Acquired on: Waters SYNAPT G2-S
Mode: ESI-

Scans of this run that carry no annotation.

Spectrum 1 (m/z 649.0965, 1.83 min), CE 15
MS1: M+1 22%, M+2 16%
86.0586 5
128.0356 11
153.0687 5
183.0161 18
209.0338 5
210.0880 4
212.9777 4
223.0113 4
242.9995 8
252.0397 28
264.0371 5
266.0444 6
266.0571 6
283.9950 5
292.0240 6
294.0426 6
298.0167 5
306.0749 5
310.0339 16
310.0426 39
311.0567 4
342.0160 81
343.0152 10
344.0097 7
344.0305 56
346.0277 9
346.0337 9
376.0064 7
377.0121 6
390.9877 8
397.9404 4
469.4004 5
520.0574 6
565.1154 5
631.0726 5
649.0980 100

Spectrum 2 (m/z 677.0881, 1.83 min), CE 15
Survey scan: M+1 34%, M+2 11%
128.0338 6
167.0418 11
171.7866 4
181.0575 7
193.0225 3
193.0562 6
194.0613 4
207.0383 6
219.0369 4
221.0522 9
225.0313 4
230.8557 3
236.0645 16
248.0651 8
250.0826 9
264.0399 5
272.0941 3
294.0702 24
308.0617 3
310.0437 7
311.0618 4
316.0552 3
326.0417 45
327.0413 7
327.0493 4
328.0587 65
328.9628 3
329.0597 16
330.0627 3
349.0393 3
360.0254 7
365.9457 3
376.7704 3
518.8723 6
544.0414 4
677.0871 100

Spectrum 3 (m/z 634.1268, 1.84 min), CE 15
150.0204 3
167.0435 23
181.0605 12
193.0592 12
197.0000 5
207.0377 8
219.0391 10
221.0546 10
225.0271 3
227.0250 4
236.0648 36
237.0685 12
238.0807 11
248.0660 11
250.0773 4
250.0850 5
276.0598 3
282.0706 3
294.0689 39
295.0700 4
295.0775 4
326.0415 100
327.0442 23
328.0575 75
329.0393 4
329.0586 17
330.0526 4
360.0330 7
504.0825 6
615.1109 7
634.1258 58

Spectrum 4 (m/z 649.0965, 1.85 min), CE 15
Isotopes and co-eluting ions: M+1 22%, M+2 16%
125.0718 6
183.0198 5
197.0319 5
220.8995 4
228.0409 5
235.0129 13
237.0269 6
252.0387 21
254.0527 7
254.0756 5
280.0234 5
281.0249 5
298.0174 5
298.0401 4
310.0338 8
310.0421 18
311.0464 5
326.0428 6
327.0164 5
342.0166 61
343.0181 17
344.0315 43
345.0228 5
345.0310 8
346.0309 4
376.0055 5
463.0374 4
504.0705 4
520.0585 7
539.2488 5
582.4585 4
602.3476 9
628.0613 8
631.0741 4
631.0894 5
649.0955 100

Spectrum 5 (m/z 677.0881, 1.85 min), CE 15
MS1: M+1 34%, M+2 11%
143.0442 4
145.0628 4
154.0076 4
167.0441 5
168.1788 3
175.0505 8
181.0554 6
207.0378 9
219.0410 3
223.0702 4
224.0703 3
230.0535 3
236.0663 19
238.0824 4
248.0614 4
250.0792 6
253.0304 7
264.0615 5
294.0688 12
295.0764 4
326.0427 63
327.0460 8
328.0576 97
329.0606 12
330.0642 6
474.0384 4
491.0666 3
491.1158 3
497.9413 3
531.0112 5
550.9370 4
625.0934 4
635.5558 5
677.0876 100

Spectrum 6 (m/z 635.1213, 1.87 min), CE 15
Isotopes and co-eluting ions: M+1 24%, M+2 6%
124.0375 8
150.0167 12
167.0459 17
181.0587 11
193.0585 17
196.0136 10
208.0379 10
209.0358 16
222.0589 16
236.0648 54
237.0648 15
248.0625 10
250.0804 24
251.0854 8
279.0521 8
294.0711 47
295.0662 9
295.0757 28
296.0743 7
298.9477 13
316.0521 8
326.0420 67
326.0545 10
327.0352 12
327.0474 38
328.0366 41
328.0582 69
328.8998 9
329.0553 18
330.0509 13
330.0648 11
353.7816 11
362.0327 8
417.7823 10
588.2134 8
635.1211 100

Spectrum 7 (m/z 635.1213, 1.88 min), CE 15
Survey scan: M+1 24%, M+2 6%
150.0167 23
160.0079 10
166.0489 7
167.0422 30
168.0471 7
176.8907 6
193.0616 6
204.0650 6
207.0769 6
220.0422 8
222.0589 16
233.0752 8
236.0634 26
237.0692 10
248.0659 6
250.0815 16
251.0863 7
294.0677 21
295.0719 8
303.7926 7
323.0237 6
326.0415 44
327.0460 44
328.0428 30
328.0570 41
329.0639 28
330.0612 11
331.0560 14
355.0463 9
364.8839 10
384.9802 9
458.7385 6
502.8234 8
541.3553 6
594.5773 7
635.1193 100

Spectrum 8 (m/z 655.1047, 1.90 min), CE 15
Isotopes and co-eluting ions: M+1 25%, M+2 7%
78.9581 7
123.0569 9
126.0468 10
150.0164 8
160.0071 7
179.0504 10
181.0591 7
181.9890 8
193.0203 5
197.0564 9
207.0395 9
210.0916 7
225.0286 6
236.0661 9
237.0646 6
238.0729 9
242.0804 6
254.0782 7
272.0868 21
273.0939 7
294.0703 7
304.0583 10
306.0766 45
316.0523 12
326.0428 12
327.0428 12
327.0500 6
328.0593 47
329.0410 6
352.0344 6
377.0136 6
483.1178 6
524.8819 8
591.8792 5
609.0054 13
655.1050 100

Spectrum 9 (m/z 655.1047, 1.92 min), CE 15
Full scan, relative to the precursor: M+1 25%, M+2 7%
124.0082 9
143.0479 15
146.0442 6
175.0470 10
177.0623 6
210.0864 20
210.0918 10
219.0404 11
236.0634 14
239.0843 11
254.0770 11
255.2063 6
262.9107 6
264.9900 6
272.0872 24
273.0086 7
273.0911 14
277.9824 9
292.8199 8
294.0713 9
304.0569 11
306.0683 11
306.0769 48
316.0498 20
326.0418 22
327.7330 5
328.0569 45
330.0191 6
350.0356 6
351.0466 12
390.0318 9
495.1622 7
604.9359 5
610.0176 6
610.9141 8
655.1003 100

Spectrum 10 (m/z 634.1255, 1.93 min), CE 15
109.1468 5
128.0354 19
135.0602 5
139.0120 12
150.0163 15
150.1212 5
153.0675 5
166.0479 5
167.0448 42
181.0610 7
193.0622 26
207.0365 8
221.0549 16
222.0505 5
236.0648 29
237.0683 12
250.0742 6
250.0806 12
277.0534 6
282.0684 7
294.0705 30
295.0766 8
296.0860 7
326.0414 67
327.0439 16
328.0581 100
329.0413 9
329.0619 12
330.0603 12
360.0328 12
546.6317 8
570.0067 5
578.7646 6
616.4496 5
628.0544 8
634.1271 37

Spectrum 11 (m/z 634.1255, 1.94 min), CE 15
102.0536 7
128.0339 11
144.0688 11
167.0431 17
181.0595 24
193.0593 13
207.0381 14
219.0393 11
221.0551 10
225.0320 10
232.0685 10
236.0657 52
237.0682 8
238.0800 7
242.9991 7
250.0805 16
253.0254 13
279.0513 6
282.0721 6
285.9961 10
294.0694 58
294.6941 7
295.0739 33
296.0446 6
296.9729 7
326.0426 98
327.0463 18
328.0566 100
328.0628 37
329.0461 8
329.0583 37
330.0546 7
360.0265 13
450.7368 6
515.5500 7
634.1276 80

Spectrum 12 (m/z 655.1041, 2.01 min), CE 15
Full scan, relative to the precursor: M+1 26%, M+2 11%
99.0588 10
128.0326 9
128.0544 7
135.0555 9
143.0488 20
150.0187 6
167.0442 18
179.0440 7
185.0592 7
193.0617 18
207.0370 10
221.0548 8
225.0335 9
236.0642 33
242.8832 9
243.9987 6
254.0743 12
268.0717 9
272.0873 7
294.0675 11
306.0782 7
316.0456 13
326.0452 8
327.0478 9
328.0576 25
341.2233 7
355.9332 6
432.8719 9
460.0783 12
473.0824 13
542.1627 6
565.9940 7
591.0101 6
609.0035 19
611.0076 7
655.1005 100

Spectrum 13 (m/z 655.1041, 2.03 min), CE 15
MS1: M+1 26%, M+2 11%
78.9597 11
99.0546 11
134.0442 17
143.0453 29
150.0158 12
167.0399 16
167.0465 14
177.0344 10
210.0860 26
220.8992 13
225.0277 10
236.0656 25
250.0821 17
254.0770 10
263.9134 13
271.0490 9
288.8792 10
306.0752 65
316.0518 24
326.0392 18
328.0377 15
328.0565 18
338.0491 13
348.1483 11
350.0420 12
404.6851 12
405.0919 16
504.6930 16
526.0577 15
556.0353 10
566.4482 17
572.8488 17
608.9973 10
609.0162 14
636.8947 12
655.1029 100

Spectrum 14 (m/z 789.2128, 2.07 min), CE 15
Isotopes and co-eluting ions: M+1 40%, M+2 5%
81.8712 9
134.0465 92
135.0522 9
136.0319 5
147.0114 7
157.0402 5
176.0358 6
225.9196 5
226.0141 9
242.0458 12
248.0557 5
270.0458 5
273.9435 5
278.3282 6
292.9398 5
346.7381 5
350.0474 6
373.2109 6
383.1117 73
384.1092 13
384.1167 21
392.1299 6
398.1696 5
405.0941 100
405.8172 5
406.0940 33
492.9933 5
520.0390 11
522.8331 5
531.0695 7
533.9012 8
623.1932 6
742.8291 5
746.7960 7
770.2037 8
789.2148 76

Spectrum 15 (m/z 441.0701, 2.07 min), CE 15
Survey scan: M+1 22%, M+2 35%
107.0371 3
131.0165 5
134.0474 100
135.0428 4
149.9095 6
150.0192 6
153.9956 7
156.0083 4
180.0050 5
190.9877 3
198.0234 5
220.8429 4
228.0329 5
243.1484 6
248.1001 4
259.0353 4
383.1122 16
405.0938 21

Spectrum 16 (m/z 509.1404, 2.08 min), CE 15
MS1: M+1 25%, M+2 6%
79.9594 12
102.9562 7
103.0405 7
107.0373 45
124.0056 10
134.0467 72
137.0230 7
144.0493 10
147.0100 8
156.0084 21
156.0282 7
176.0411 11
183.0246 15
194.0028 10
200.9724 6
251.1003 11
262.0409 10
270.0435 7
272.0614 8
288.9684 7
309.0128 6
312.9640 6
316.0464 8
329.2727 16
332.3826 17
332.9195 13
363.0806 6
381.0126 13
383.0992 12
383.1097 42
405.0946 100
406.1012 15
407.0834 9
441.0708 15
442.3613 10
468.0752 11

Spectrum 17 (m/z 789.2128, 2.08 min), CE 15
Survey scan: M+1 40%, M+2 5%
96.9716 11
134.0471 75
135.0487 7
148.9447 8
179.0591 15
198.0212 10
242.0472 13
258.9602 9
266.9823 13
278.9595 6
340.8500 18
344.9737 7
383.0979 7
383.1089 21
384.1154 16
405.0961 77
405.9140 8
407.0902 9
423.1927 7
433.9414 7
436.0342 7
485.0681 7
505.0308 13
541.0690 7
587.2798 7
589.9276 7
613.1426 7
625.0439 6
630.9444 8
652.8613 10
655.1140 9
677.7779 6
693.0608 12
694.0649 8
721.9957 7
789.2139 100

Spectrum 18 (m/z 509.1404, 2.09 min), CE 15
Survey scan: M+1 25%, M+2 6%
89.0055 4
103.0388 9
134.0477 100
135.0524 8
138.9797 4
154.0524 7
192.0032 7
193.0596 5
221.0768 5
225.2577 4
226.0150 7
228.0110 6
233.1588 5
248.0588 6
259.9879 5
267.0729 20
270.0385 4
290.7939 6
290.9211 4
299.8522 4
313.9370 4
313.9976 4
320.9883 5
326.0423 8
333.0950 9
345.0753 4
348.0386 4
364.0010 6
383.1025 4
383.1161 10
384.1212 4
387.0276 9
395.2075 4
405.0905 23
406.0990 8
462.8235 6

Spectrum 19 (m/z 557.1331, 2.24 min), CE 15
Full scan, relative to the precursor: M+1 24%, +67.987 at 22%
60.9339 4
67.0020 4
92.0255 5
135.0312 30
240.1748 5
267.0730 100
268.0706 5
268.0769 16
271.1840 4
288.9111 4
346.0565 3
485.4968 4
536.7637 5
557.1330 41

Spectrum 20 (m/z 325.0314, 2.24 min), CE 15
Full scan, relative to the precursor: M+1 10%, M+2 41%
92.0260 7
108.0208 21
135.0310 100
135.0343 34
136.0354 5
141.1055 6
149.0461 4
150.0152 9
167.9946 4
174.9564 6
178.9230 4
199.8496 3
229.8471 3
267.0726 58
268.0729 12
307.9219 5

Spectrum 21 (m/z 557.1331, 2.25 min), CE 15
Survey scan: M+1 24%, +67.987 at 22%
135.0311 62
136.0373 6
217.0604 4
225.0004 3
227.9987 5
267.0729 100
268.0747 16
269.0677 4
269.0792 3
346.0619 3
472.8239 5
480.1855 3
488.3436 8
519.2688 4
557.1338 61

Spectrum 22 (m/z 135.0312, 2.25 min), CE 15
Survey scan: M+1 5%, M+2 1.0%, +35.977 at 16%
106.2418 100

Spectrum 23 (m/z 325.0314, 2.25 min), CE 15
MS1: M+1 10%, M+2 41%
92.0249 11
108.0209 22
109.0167 7
113.9408 5
117.0114 3
124.0064 6
130.9834 3
132.8701 4
135.0305 100
136.0364 9
149.0481 7
150.0172 4
150.0475 8
150.0566 4
164.0730 6
167.0409 6
212.8553 6
238.0592 4
243.8337 4
252.1003 10
267.0726 76
267.0987 8
268.0627 8
268.1044 3
278.8391 5
325.0331 12

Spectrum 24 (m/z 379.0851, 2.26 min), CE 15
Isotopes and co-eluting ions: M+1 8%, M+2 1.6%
74.0256 9
92.0271 7
109.0190 6
129.8722 4
134.0411 7
134.0469 49
135.0316 100
136.0303 6
137.0329 3
137.9661 4
156.0120 8
157.0128 16
182.0288 4
188.0382 3
203.0069 6
203.8290 9
207.0084 4
221.9895 7
267.0728 81
268.0699 7
275.1874 35
298.2436 5
322.0481 5
337.0199 3

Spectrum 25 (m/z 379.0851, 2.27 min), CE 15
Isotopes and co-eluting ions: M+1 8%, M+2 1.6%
86.0035 7
93.0273 3
98.8868 5
103.9007 10
107.0356 11
108.0192 8
123.9690 4
123.9837 6
124.1237 3
129.8748 6
133.0164 9
134.0258 3
134.0474 39
135.0325 100
136.0358 13
146.0811 15
146.9626 5
157.0155 6
158.0143 3
159.0161 10
174.9564 5
181.0169 10
239.0994 9
248.0588 5
252.1032 7
267.0724 61
268.0754 20
289.1432 4
294.0206 3
300.0017 5
332.9971 4
335.8819 4
361.8142 6

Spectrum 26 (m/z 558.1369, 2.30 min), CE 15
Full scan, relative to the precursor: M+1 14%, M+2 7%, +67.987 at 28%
108.0209 6
135.0311 46
136.0293 4
136.0358 8
267.0727 100
268.0770 18
269.0769 5
558.1345 13

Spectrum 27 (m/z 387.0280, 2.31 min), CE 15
72.8955 5
78.9592 3
81.0346 6
92.0245 8
96.9609 8
97.0962 3
108.0221 17
130.9669 4
135.0314 91
135.1342 5
136.0283 20
136.0352 8
140.0177 6
152.9953 5
227.0249 4
230.0639 5
267.0721 100
268.0757 18
306.8603 5
322.8193 4

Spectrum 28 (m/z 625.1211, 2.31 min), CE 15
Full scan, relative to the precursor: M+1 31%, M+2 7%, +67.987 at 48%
78.9600 4
135.0310 26
136.0349 5
180.9899 4
198.9172 5
216.9307 4
267.0725 100
268.0742 7
268.0801 8
300.0458 4
320.0503 4
362.9480 4
381.9604 4
381.9689 4
424.9769 3
444.0045 12
447.0656 5
557.1329 74
558.1334 16
559.1280 3
579.1194 3
622.4619 3

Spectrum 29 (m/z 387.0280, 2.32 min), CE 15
96.9593 6
96.9699 4
108.0208 7
124.0100 4
135.0307 100
136.0285 8
136.0335 26
151.0170 5
201.1232 3
267.0743 70
268.0764 8
269.0767 5
276.1368 3
292.9382 3

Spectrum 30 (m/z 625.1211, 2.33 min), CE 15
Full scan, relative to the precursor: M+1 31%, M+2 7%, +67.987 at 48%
78.9600 6
135.0315 18
216.9302 4
267.0733 100
268.0785 3
282.0387 10
358.9648 4
425.0955 4
463.9956 3
557.1349 61
558.1394 16
559.1385 8
579.1136 9
607.2094 3

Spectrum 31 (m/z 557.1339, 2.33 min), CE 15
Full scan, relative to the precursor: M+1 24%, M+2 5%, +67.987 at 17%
108.0197 4
135.0311 46
267.0729 100
268.0755 15
425.0940 4
557.1334 44

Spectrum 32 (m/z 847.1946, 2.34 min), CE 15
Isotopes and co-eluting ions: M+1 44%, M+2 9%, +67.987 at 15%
135.0317 14
136.0332 5
267.0734 100
268.0732 7
268.0814 5
269.0759 4
315.0303 6
425.0980 6
447.0685 9
447.0770 12
557.1337 82
558.1388 27
559.1428 8
579.1144 15
580.1140 3
847.1923 61

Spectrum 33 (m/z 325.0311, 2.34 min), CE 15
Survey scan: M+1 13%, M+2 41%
92.0261 5
93.0290 5
108.0182 4
108.0208 10
109.0240 4
124.0104 8
135.0308 100
136.0351 8
149.0459 12
156.1559 4
190.9675 4
228.8253 4
267.0720 67
267.0790 14
268.0768 4
325.0290 5

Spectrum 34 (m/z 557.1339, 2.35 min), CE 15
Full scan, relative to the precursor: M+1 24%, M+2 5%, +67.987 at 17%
135.0312 43
267.0729 100
268.0757 11
425.0901 3
557.1343 31

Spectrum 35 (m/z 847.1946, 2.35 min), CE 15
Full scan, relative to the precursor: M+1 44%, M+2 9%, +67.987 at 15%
135.0316 11
267.0732 100
268.0745 11
315.0304 3
425.0936 5
447.0721 19
448.0732 4
557.1325 85
558.1383 21
559.1378 6
579.1145 15
847.1941 57

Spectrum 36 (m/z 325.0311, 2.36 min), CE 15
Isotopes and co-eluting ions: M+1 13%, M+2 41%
85.0316 5
92.0251 5
108.0215 20
135.0312 100
150.0574 5
267.0724 24

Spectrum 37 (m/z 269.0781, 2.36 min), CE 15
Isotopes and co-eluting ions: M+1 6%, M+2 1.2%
65.9991 4
92.0248 4
93.0286 14
108.0198 5
109.0243 17
134.0219 3
135.0311 100
136.0278 13
136.0345 60
137.0343 6
150.0541 3

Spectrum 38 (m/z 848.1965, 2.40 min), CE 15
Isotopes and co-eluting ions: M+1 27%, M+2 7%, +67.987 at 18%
135.0307 12
136.0348 3
267.0729 81
268.0759 19
425.0916 10
447.0728 14
557.1329 100
558.1361 35
559.1385 5
579.1143 15
580.1176 5
582.9918 3
848.1939 27

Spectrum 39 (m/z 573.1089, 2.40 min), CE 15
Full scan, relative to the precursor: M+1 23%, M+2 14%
92.0243 4
109.0240 3
135.0317 61
267.0731 100
268.0746 10
268.0798 7
282.0829 3
430.0064 4
573.1053 16

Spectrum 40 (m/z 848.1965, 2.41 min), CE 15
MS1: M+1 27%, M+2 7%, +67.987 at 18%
135.0315 16
267.0725 100
268.0750 13
315.0355 6
425.0939 3
447.0740 7
448.0809 5
557.1338 81
558.1372 24
559.1332 4
559.1423 4
579.1163 20
580.1196 4
848.1965 28
